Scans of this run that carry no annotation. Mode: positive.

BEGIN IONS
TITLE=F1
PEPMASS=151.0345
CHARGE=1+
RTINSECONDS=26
42.0323 15
68.9816 100
END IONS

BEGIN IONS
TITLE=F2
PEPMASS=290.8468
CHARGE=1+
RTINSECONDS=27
73.1027 10
82.0119 100
82.0579 9
82.9972 76
83.0329 4
83.9984 28
END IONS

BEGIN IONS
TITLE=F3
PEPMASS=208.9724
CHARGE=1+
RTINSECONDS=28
145.0595 61
145.1037 7
208.9713 100
END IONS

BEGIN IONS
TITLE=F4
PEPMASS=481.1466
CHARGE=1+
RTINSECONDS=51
140.0672 27
140.0901 6
140.1106 2
140.1392 1
220.2293 5
232.9969 8
233.0139 4
256.9893 1
323.0670 18
481.1414 100
END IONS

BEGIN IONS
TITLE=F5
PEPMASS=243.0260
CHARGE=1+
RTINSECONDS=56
62.0586 57
71.0137 41
71.0414 3
87.9388 99
87.9873 7
88.0147 5
101.9759 34
110.0117 60
124.9605 24
139.9545 57
139.9841 6
140.0167 3
154.9650 100
155.0186 6
228.1478 51
228.2186 7
END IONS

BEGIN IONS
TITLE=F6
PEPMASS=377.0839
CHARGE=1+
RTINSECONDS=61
121.0841 31
129.1019 32
129.1561 2
163.0369 27
163.0826 3
185.0229 10
196.1035 2
196.9512 10
197.0432 6
215.0283 35
215.0545 79
215.1277 3
215.1565 9
231.0162 14
261.0498 19
261.0789 4
273.0276 6
291.0388 16
377.0841 100
END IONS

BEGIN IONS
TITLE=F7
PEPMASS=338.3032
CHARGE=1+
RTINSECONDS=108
55.0518 8
69.0682 12
100.0743 16
100.1152 1
119.0869 16
119.1194 1
119.1407 1
154.1047 6
164.0460 2
230.0024 3
266.1009 11
270.0155 3
274.8520 4
279.2322 7
293.1703 5
297.1444 13
297.1786 2
338.3051 100
END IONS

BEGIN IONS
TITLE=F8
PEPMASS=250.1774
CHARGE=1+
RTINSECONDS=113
149.0611 34
186.0324 100
186.0822 8
209.1062 18
250.1747 66
END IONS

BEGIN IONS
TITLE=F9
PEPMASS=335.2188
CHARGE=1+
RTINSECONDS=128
55.0542 99
142.0769 20
159.2094 12
258.8962 95
258.9463 4
258.9726 3
297.0250 100
297.0652 9
297.1009 6
END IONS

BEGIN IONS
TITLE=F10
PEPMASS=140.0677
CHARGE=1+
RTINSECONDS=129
62.9632 37
64.9538 100
64.9833 7
64.9919 7
70.9432 60
70.9628 8
END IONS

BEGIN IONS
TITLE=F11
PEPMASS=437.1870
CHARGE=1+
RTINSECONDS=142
43.0165 1
55.0531 7
83.0490 18
142.0751 2
147.0799 4
161.0943 2
187.1086 2
189.0906 16
205.0845 2
213.0855 3
215.1100 5
217.0844 8
233.0809 24
233.1137 5
233.8439 1
234.0852 2
241.0808 2
249.1121 11
251.1287 1
259.0957 9
277.1062 47
277.1658 2
277.2242 1
277.3130 1
303.1201 1
329.1071 3
333.1332 23
333.1642 9
333.2011 1
333.3265 2
334.1389 2
377.1575 32
378.1662 2
419.2560 3
434.9016 1
437.1924 100
END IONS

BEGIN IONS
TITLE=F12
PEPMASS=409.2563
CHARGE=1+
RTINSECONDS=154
69.0678 5
96.0160 8
97.0240 15
113.0187 13
156.0393 35
156.0769 2
169.0447 14
173.0927 2
186.2213 37
187.2237 9
207.2146 4
239.1259 3
247.1275 4
269.0280 3
281.1365 100
281.2222 3
282.1396 7
293.1714 8
296.1708 9
321.1679 62
321.2311 2
321.8063 2
321.8967 2
322.1707 4
335.1783 3
365.2556 4
368.1587 4
391.2444 6
393.1555 4
409.2544 23
END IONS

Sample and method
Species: Thapsia garganica
Preparation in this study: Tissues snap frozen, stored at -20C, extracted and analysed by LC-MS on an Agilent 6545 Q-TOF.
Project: Thapsia Chemical Defense
